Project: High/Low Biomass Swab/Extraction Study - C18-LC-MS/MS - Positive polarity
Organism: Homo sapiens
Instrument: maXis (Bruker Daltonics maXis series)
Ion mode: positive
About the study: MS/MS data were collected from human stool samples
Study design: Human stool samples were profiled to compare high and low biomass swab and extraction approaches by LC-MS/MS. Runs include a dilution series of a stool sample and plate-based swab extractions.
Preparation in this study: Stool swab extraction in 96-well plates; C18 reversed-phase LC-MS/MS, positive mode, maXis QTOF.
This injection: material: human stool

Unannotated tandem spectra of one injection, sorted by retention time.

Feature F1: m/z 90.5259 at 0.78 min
Product m/z|height
74.940|11
77.999|11
79.016|35
80.032|11
88.005|15
88.022|100

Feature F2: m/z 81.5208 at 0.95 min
Product m/z|height
79.018|100
79.030|28

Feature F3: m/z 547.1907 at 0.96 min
Product m/z|height
97.065|7
179.195|7
211.068|8
215.184|8
233.080|29
250.061|8
261.106|7
267.057|10
280.009|11
296.161|8
299.076|8
304.912|12
312.260|8
326.238|8
333.020|8
334.091|7
337.104|100
338.106|68
339.109|13
341.855|9
342.149|10
349.097|8
358.152|7
366.098|12
373.008|9
374.141|7
384.144|8
388.925|8
412.087|9
419.120|7
425.206|13
464.030|7
473.067|7
483.183|8
488.112|7
531.109|8

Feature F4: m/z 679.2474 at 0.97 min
Product m/z|height
123.046|11
244.972|13
247.040|9
249.037|16
252.927|8
255.019|9
263.053|8
285.078|9
289.036|9
297.137|11
329.066|12
330.055|11
336.687|16
337.106|21
353.181|9
364.205|8
365.138|100
365.204|15
366.133|19
383.105|9
386.775|11
400.060|9
425.218|10
432.936|21
447.006|9
447.069|13
481.864|10
494.051|12
511.041|10
514.873|13
518.081|11
518.606|9
527.139|14
572.033|11
665.204|11
671.480|9

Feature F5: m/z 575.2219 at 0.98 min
Product m/z|height
141.972|14
143.104|14
145.049|12
149.061|13
159.082|14
178.095|13
230.070|14
230.991|17
246.078|15
248.994|16
257.903|13
261.109|21
273.023|16
284.105|14
306.006|13
316.030|13
317.095|15
325.036|15
337.104|88
338.105|38
343.780|14
360.130|13
365.134|100
366.144|30
391.017|15
393.262|13
395.963|17
417.084|16
425.079|13
440.999|13
441.098|16
442.118|12
453.046|14
458.385|13
489.290|13
517.339|13

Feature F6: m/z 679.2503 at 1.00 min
Product m/z|height
128.078|12
254.102|12
259.057|10
263.021|10
269.065|22
297.020|19
311.084|22
331.067|16
336.990|24
337.104|46
337.169|14
338.108|14
339.107|18
349.896|17
360.025|17
365.063|13
365.136|100
365.208|16
366.142|53
401.111|13
403.020|16
417.139|11
419.074|14
419.136|11
423.130|12
439.138|13
446.052|13
458.121|13
483.069|17
485.064|11
493.154|12
503.139|20
516.918|14
519.081|18
551.567|16
608.708|17

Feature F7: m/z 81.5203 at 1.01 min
Product m/z|height
79.018|100
79.781|34
81.520|45

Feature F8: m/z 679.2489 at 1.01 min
Product m/z|height
109.030|16
155.980|14
236.958|19
249.097|16
257.045|15
269.049|15
283.031|15
307.057|14
327.380|15
332.922|17
337.104|100
339.109|13
340.991|17
342.012|14
347.965|16
356.018|13
363.113|14
365.136|83
366.138|51
380.405|18
381.103|17
392.958|15
405.018|17
418.928|13
423.130|17
463.015|15
471.067|17
472.012|16
472.107|13
532.039|13
532.580|14
537.137|15
561.120|14
579.016|17
582.105|18
668.064|18

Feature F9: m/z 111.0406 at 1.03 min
Product m/z|height
79.016|53
82.033|10
87.006|37
88.022|35
94.039|19
97.027|58
98.000|28
99.012|83
100.024|28
100.044|6
101.042|36
111.044|100

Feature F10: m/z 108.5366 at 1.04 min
Product m/z|height
89.508|16
95.050|22
97.030|32
97.534|41
98.513|100
98.538|35
106.527|24

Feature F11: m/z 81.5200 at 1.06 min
Product m/z|height
79.019|100
79.110|12

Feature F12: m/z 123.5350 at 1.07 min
Product m/z|height
79.021|68
79.049|65
88.023|74
90.889|8
91.028|91
94.913|70
95.048|55
95.081|54
97.030|100
97.099|55
99.139|68
100.034|77
102.030|70
104.032|78
108.148|55
111.024|82
113.063|70
121.858|49

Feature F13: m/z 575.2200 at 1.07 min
Product m/z|height
154.988|12
191.058|20
206.001|12
225.118|20
227.985|12
229.031|19
242.279|13
261.108|29
262.114|16
263.086|12
275.935|12
285.925|12
292.195|12
335.182|15
337.106|82
337.176|14
338.115|14
361.044|13
365.138|100
366.142|25
371.171|12
379.061|12
413.255|12
415.092|15
434.116|21
435.189|13
444.090|19
444.119|17
454.058|15
455.084|12
480.103|13
518.049|17
549.357|14
552.521|13
556.139|19
565.130|16

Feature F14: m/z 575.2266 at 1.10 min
Product m/z|height
95.012|41
109.101|42
139.003|36
163.070|33
190.984|43
210.116|37
225.142|30
227.035|31
233.081|42
248.025|30
261.108|33
262.114|33
267.070|27
281.014|30
337.105|86
338.112|77
345.999|30
359.071|31
365.137|100
365.216|43
366.141|56
370.030|31
396.125|31
407.074|31
410.040|37
412.172|29
413.085|30
415.205|28
416.170|29
434.170|27
447.267|28
476.537|28
479.781|33
530.225|44
561.535|33
562.544|30

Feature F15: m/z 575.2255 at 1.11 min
Product m/z|height
112.992|18
191.058|19
229.076|21
253.073|14
261.109|15
265.140|16
282.052|14
294.968|19
301.132|19
313.213|14
318.137|14
319.099|16
321.968|14
331.078|15
337.101|46
338.109|49
340.083|22
365.134|100
365.193|16
366.142|18
373.054|21
375.134|15
397.087|15
415.091|20
415.172|17
417.144|18
429.192|25
430.280|20
434.070|15
435.090|18
444.085|16
445.104|15
453.147|17
453.177|18
468.079|15
537.506|14

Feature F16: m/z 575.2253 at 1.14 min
Product m/z|height
109.028|32
150.043|25
160.986|21
173.045|27
181.079|21
183.093|20
199.091|22
231.027|28
261.177|45
270.954|20
278.995|21
285.058|24
285.081|29
287.076|22
293.106|29
313.097|23
337.103|95
337.151|25
345.160|21
357.141|25
365.137|100
366.141|36
366.170|29
367.129|24
375.165|23
385.974|24
398.142|28
401.250|27
410.023|29
415.047|21
425.292|24
440.347|23
449.135|29
473.309|25
474.027|27
503.081|28

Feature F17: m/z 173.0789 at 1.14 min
Product m/z|height
87.041|57
97.964|39
100.018|56
100.036|48
108.003|79
111.041|57
112.026|70
114.092|79
115.004|53
115.076|77
120.957|49
125.992|49
128.017|67
128.114|56
130.123|37
132.002|57
132.975|69
137.059|79
137.096|48
138.065|50
139.017|43
141.050|55
143.026|42
150.016|89
155.104|100
155.122|68
156.074|75
157.089|46
157.107|73
160.988|55
161.061|47
163.023|44
163.094|55
164.050|59
171.029|52
173.079|98

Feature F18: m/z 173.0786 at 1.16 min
Product m/z|height
84.957|41
85.022|13
88.079|57
95.084|91
97.104|36
109.101|54
110.865|27
111.047|34
114.040|48
114.083|34
119.013|26
125.983|40
127.050|55
128.110|62
128.987|46
130.965|55
133.014|14
137.061|41
140.055|46
142.964|41
143.998|44
150.012|46
153.061|49
154.095|67
155.069|100
155.109|75
157.087|38
161.066|33
173.077|90

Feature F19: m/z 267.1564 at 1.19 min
Product m/z|height
81.068|41
82.029|56
95.062|41
98.061|44
107.088|90
111.077|43
125.093|46
134.996|56
141.986|42
149.054|45
160.998|52
167.076|43
171.039|57
173.026|58
184.998|57
185.152|42
188.088|60
190.095|53
192.090|72
194.090|44
196.067|42
196.998|55
199.057|59
203.066|46
207.063|54
216.036|64
216.077|46
222.033|42
224.895|53
236.156|100
239.040|43
243.022|44
249.056|48
257.043|50
257.252|57
265.153|44

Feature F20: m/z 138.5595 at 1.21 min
Product m/z|height
81.034|80
84.963|55
88.023|43
93.036|85
96.014|63
97.069|71
97.958|55
97.992|55
98.955|98
99.026|58
102.968|42
108.034|100
111.043|65
116.015|51
116.976|67
121.967|50
124.049|64
126.044|88

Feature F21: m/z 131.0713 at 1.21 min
Product m/z|height
84.086|46
84.959|50
94.961|43
99.018|50
101.060|33
113.060|64
113.921|51
113.962|100
115.074|70
116.042|67
118.039|51
119.028|44
122.962|27
131.068|59

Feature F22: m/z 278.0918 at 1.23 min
Product m/z|height
112.994|49
125.092|46
136.072|42
143.112|54
149.027|50
155.983|64
156.050|58
159.049|64
164.030|46
165.058|46
173.052|44
181.065|45
182.081|81
189.043|48
191.060|100
193.025|43
197.026|47
198.029|44
201.054|43
205.077|54
206.066|67
217.054|69
219.055|87
220.046|43
223.088|51
233.075|98
236.257|44
237.022|47
237.064|47
238.067|51
248.175|45
249.063|43
249.103|59
251.085|60
256.086|49
260.111|43

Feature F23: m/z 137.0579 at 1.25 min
Product m/z|height
93.001|18
95.052|26
101.944|17
105.040|30
108.964|28
114.972|32
117.043|39
117.963|20
119.021|11
122.033|26
123.072|22
124.027|22
137.057|100

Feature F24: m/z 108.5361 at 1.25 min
Product m/z|height
96.004|43
97.026|100
106.035|86

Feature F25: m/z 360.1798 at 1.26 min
Product m/z|height
93.070|10
95.083|8
99.077|8
105.034|19
107.092|8
111.043|7
111.081|8
126.992|11
143.102|9
159.112|6
163.000|7
163.074|100
164.104|9
182.070|11
183.103|8
191.063|8
199.060|12
203.029|7
203.925|8
205.000|7
211.027|7
217.028|7
219.987|9
232.071|8
233.081|7
243.050|10
251.059|8
261.077|8
263.079|10
264.005|10
272.117|7
272.947|7
282.088|10
283.075|9
291.027|8
302.061|8

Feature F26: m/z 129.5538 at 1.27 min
Product m/z|height
79.016|45
83.048|56
83.086|32
108.036|36
109.042|66
111.077|38
113.059|83
118.045|100
127.126|11

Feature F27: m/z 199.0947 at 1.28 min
Product m/z|height
82.027|28
93.068|30
94.080|28
105.036|41
110.063|27
111.022|29
111.081|31
112.005|39
118.049|36
129.088|27
131.975|43
137.064|34
139.050|41
141.097|30
142.117|28
148.060|37
153.029|36
153.056|32
153.088|33
156.982|28
157.050|42
158.058|30
158.961|50
165.098|52
169.079|34
169.972|30
171.068|33
171.087|71
176.071|29
178.079|42
180.090|37
181.038|30
183.098|30
188.077|45
190.045|29
199.091|100

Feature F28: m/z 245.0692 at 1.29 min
Product m/z|height
96.090|38
99.040|45
105.032|100
114.091|44
117.898|34
121.104|41
127.007|39
143.069|36
160.061|38
162.014|37
168.111|33
169.008|49
171.085|49
177.030|53
179.083|40
180.071|41
181.055|46
184.106|41
185.084|38
186.111|33
187.031|33
195.038|33
199.085|34
203.058|32
207.132|34
208.939|33
210.081|36
210.113|36
213.089|51
217.083|52
221.032|49
222.936|45
223.124|36
226.948|37
229.088|35
245.070|44

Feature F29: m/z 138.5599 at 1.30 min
Product m/z|height
84.963|55
87.006|72
97.057|82
111.045|15
113.970|48
115.044|82
116.972|75
118.043|90
120.080|49
121.025|73
124.084|72
125.030|76
126.070|94
128.015|100
136.037|52

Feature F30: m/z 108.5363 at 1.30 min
Product m/z|height
77.636|41
96.205|8
97.029|48
98.513|100
105.522|48
108.537|34
